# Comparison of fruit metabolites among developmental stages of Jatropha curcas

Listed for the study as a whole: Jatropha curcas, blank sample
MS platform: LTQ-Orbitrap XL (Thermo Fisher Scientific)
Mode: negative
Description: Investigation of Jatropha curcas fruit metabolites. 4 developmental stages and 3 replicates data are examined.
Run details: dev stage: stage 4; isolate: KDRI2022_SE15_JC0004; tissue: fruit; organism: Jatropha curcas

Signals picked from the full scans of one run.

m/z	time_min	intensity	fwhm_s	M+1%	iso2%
199.067	11.67	7.9e4	41	-	-
177.076	11.73	3.3e5	11	-	-
672.206	11.73	8.8e4	14	-	-
147.030	11.76	6.9e5	23	-	-
221.030	11.76	5.1e5	12	-	-
179.002	11.76	3.8e5	9	-	-
737.233	11.76	3.7e5	7	-	-
265.092	11.76	3.6e5	7	-	-
471.134	11.76	1.9e5	7	-	-
311.097	11.76	1.4e5	7	-	-
614.200	11.76	8.4e4	11	-	-
718.197	11.76	7.5e4	7	-	-
765.228	11.79	1.3e5	9	50	-
169.014	11.79	1.1e5	14	-	-
336.988	11.82	2.2e5	14	-	-
504.083	11.82	8.8e4	11	-	-
947.344	11.85	2.0e5	12	49	14
297.082	11.85	1.5e5	12	-	-
731.413	11.85	1.3e5	12	-	-
235.045	11.85	1.3e5	14	-	-
578.170	11.85	8.2e4	12	-	-
1007.270	11.88	2.7e5	16	39	-
338.985	11.88	1.5e5	16	-	-
273.001	11.88	7.7e4	9	-	-
529.139	11.91	3.2e5	14	19	-
186.040	11.91	2.3e5	21	-	-
159.066	11.91	1.4e5	11	-	-
535.149	11.91	1.4e5	21	-	-
792.215	11.91	1.3e5	11	-	-
182.993	11.91	1.1e5	11	-	-
195.029	11.91	9.6e4	9	-	-
142.051	11.94	5.6e5	20	-	-
341.108	11.97	1.1e5	9	-	-
779.207	11.97	8.2e4	9	-	-
927.281	11.97	8.1e4	7	-	-
203.001	12.00	1.5e5	9	-	-
570.138	12.00	1.0e5	9	-	-
260.023	12.03	5.7e5	11	11	-
513.144	12.06	7.1e5	34	18	-
795.238	12.06	3.3e5	7	31	-
941.260	12.06	1.6e5	11	-	-
490.141	12.06	1.4e5	5	-	-
687.186	12.09	2.3e5	30	26	-
394.045	12.09	1.4e5	16	-	-
180.066	12.09	1.1e5	12	-	-
396.042	12.09	8.1e4	16	-	-
348.075	12.12	2.1e5	21	-	-
916.260	12.12	9.3e4	11	68	-
172.061	12.12	9.2e4	44	-	-
897.270	12.12	7.7e4	12	-	-
506.150	12.15	5.6e5	12	26	-
1024.793	12.15	7.9e4	27	70	-
199.066	12.15	7.5e4	20	-	-
161.009	12.18	5.6e5	18	-	-
334.972	12.18	5.0e5	18	12	65
231.014	12.18	4.3e5	9	-	-
809.254	12.18	2.5e5	12	47	-
529.139	12.18	2.4e5	9	-	-
290.087	12.18	1.5e5	9	-	-
576.155	12.18	1.4e5	9	-	-
807.239	12.18	1.1e5	30	-	-
295.066	12.18	9.7e4	18	-	-
198.965	12.18	7.8e4	20	-	-
523.185	12.21	2.6e5	16	45	-
945.329	12.21	1.7e5	18	40	-
336.129	12.21	1.6e5	9	-	-
1099.312	12.21	1.0e5	7	-	-
349.161	12.21	8.9e4	9	-	-
128.071	12.21	8.4e4	16	-	-
858.236	12.24	6.9e5	14	88	-
711.189	12.24	4.9e5	18	64	-
204.087	12.24	3.9e5	12	-	-
242.066	12.24	2.6e5	20	-	-
955.275	12.24	1.6e5	20	38	-
234.098	12.24	1.2e5	7	-	-
703.191	12.24	9.8e4	16	-	-
553.195	12.24	9.6e4	11	-	-
260.023	12.27	4.4e5	9	-	-
192.052	12.27	2.4e5	11	-	-
645.186	12.27	1.4e5	14	-	-
1423.385	12.27	1.3e5	14	87	-
1172.327	12.27	1.0e5	18	72	-
482.159	12.30	2.3e5	11	-	-
1246.346	12.30	1.6e5	9	99	-
353.019	12.30	1.4e5	11	-	-
355.016	12.30	9.8e4	11	-	-
1033.277	12.30	8.9e4	9	82	-
647.202	12.33	7.1e5	19	27	6
969.291	12.33	3.0e5	12	38	13
237.007	12.33	1.7e5	14	-	-
385.171	12.33	1.2e5	11	-	-
249.061	12.33	1.1e5	14	-	-
337.043	12.33	7.4e4	12	-	-
205.035	12.36	3.6e5	16	-	-
823.233	12.36	1.1e5	14	-	-
672.206	12.36	1.0e5	11	-	-
889.244	12.36	9.0e4	16	50	-
615.197	12.38	3.0e5	9	-	-
382.099	12.38	2.9e5	7	-	-
302.065	12.38	1.9e5	9	-	-
777.210	12.38	1.1e5	12	85	-
1025.297	12.38	9.7e4	12	-	-
983.270	12.38	9.1e4	18	-	-
199.066	12.38	7.9e4	42	-	-
365.108	12.38	7.8e4	9	-	-
367.124	12.41	3.1e5	11	-	-
339.129	12.41	1.9e5	16	-	-
486.057	12.41	1.8e5	7	-	-
598.206	12.41	1.3e5	11	35	-
314.108	12.41	1.2e5	9	-	-
134.047	12.41	9.9e4	11	-	-
285.074	12.41	8.2e4	11	-	-
231.098	12.41	8.0e4	12	-	-
287.090	12.44	5.1e5	11	-	-
471.082	12.44	5.1e5	9	17	57
147.066	12.44	4.0e5	14	-	-
661.181	12.44	3.5e5	16	36	-
1304.370	12.44	3.1e5	7	43	-
1304.871	12.44	2.2e5	9	54	-
289.087	12.44	1.2e5	9	-	-
391.124	12.44	1.2e5	16	-	-
469.066	12.44	9.6e4	14	-	-
1172.829	12.44	8.5e4	20	-	-
205.071	12.44	7.9e4	16	-	-
1049.282	12.47	3.5e5	19	48	-
413.165	12.47	2.5e5	9	-	-
474.160	12.47	2.0e5	9	-	-
835.234	12.47	1.8e5	11	54	-
1378.388	12.47	1.8e5	9	131	-
137.035	12.47	1.1e5	9	-	-
1312.868	12.50	2.0e5	7	82	-
233.066	12.50	1.6e5	14	-	-
442.009	12.50	1.1e5	14	-	-
806.263	12.50	9.6e4	16	47	-
1165.320	12.53	3.3e5	7	104	-
571.149	12.53	2.6e5	16	24	-
909.252	12.53	2.6e5	9	96	-
1101.333	12.53	1.0e5	9	-	-
189.088	12.53	8.9e4	12	-	-
843.231	12.56	3.4e5	7	65	-
268.046	12.56	2.1e5	14	-	-
505.181	12.56	1.3e5	12	-	-
162.019	12.56	7.3e4	12	-	-
160.040	12.56	7.3e4	12	-	-
510.154	12.59	3.5e5	21	19	-
641.191	12.59	2.7e5	12	33	-
619.207	12.59	1.8e5	9	-	-
384.093	12.59	1.7e5	9	-	-
178.037	12.59	1.2e5	10	-	-
680.202	12.59	1.2e5	9	-	-
383.011	12.59	9.7e4	21	-	-
471.170	12.59	9.2e4	10	-	-
658.227	12.59	8.3e4	14	-	-
421.134	12.62	4.7e5	15	19	-
381.014	12.62	1.7e5	19	-	-
707.201	12.62	1.2e5	8	-	-
537.182	12.62	9.8e4	7	-	-
202.072	12.65	2.4e5	17	-	-
230.012	12.65	1.3e5	7	-	-
331.058	12.65	1.3e5	17	-	-
549.144	12.65	8.2e4	13	-	-
857.748	12.67	2.2e5	10	59	-
534.145	12.67	1.7e5	14	30	-
490.141	12.67	1.2e5	10	-	-
562.085	12.67	1.1e5	10	-	-
444.136	12.67	7.4e4	8	-	-
931.265	12.70	3.2e5	7	86	-
328.089	12.70	2.6e5	10	-	-
614.157	12.70	2.6e5	7	28	-
282.084	12.70	2.2e5	12	-	-
809.254	12.70	1.2e5	12	-	-
331.075	12.70	1.2e5	13	-	-
357.082	12.70	1.1e5	14	-	-
1097.302	12.70	7.8e4	8	-	-
485.149	12.70	7.6e4	17	-	-
465.087	12.73	5.9e5	13	16	-
421.061	12.73	5.2e5	13	16	-
394.062	12.73	4.3e5	12	18	-
169.014	12.73	2.6e5	15	-	-
537.108	12.73	1.9e5	8	-	-
523.092	12.73	1.6e5	12	-	-
399.150	12.73	1.6e5	7	-	-
151.003	12.73	1.6e5	15	-	-
699.116	12.73	1.3e5	7	20	-
271.045	12.73	1.3e5	10	-	-
945.461	12.73	1.2e5	12	35	-
415.027	12.73	1.1e5	15	-	-
1012.248	12.73	1.1e5	7	54	-
325.107	12.73	1.1e5	13	-	-
555.029	12.73	1.1e5	13	-	-
995.213	12.73	1.1e5	5	-	-
1161.391	12.73	9.9e4	15	60	-
479.103	12.73	8.8e4	8	-	-
495.123	12.73	8.5e4	7	-	-
472.085	12.73	8.4e4	7	-	-
461.032	12.73	7.8e4	15	-	-
399.053	12.73	7.7e4	13	-	-
211.024	12.73	7.7e4	15	-	-
147.030	12.76	6.7e5	12	-	-
479.139	12.76	2.6e5	8	21	-
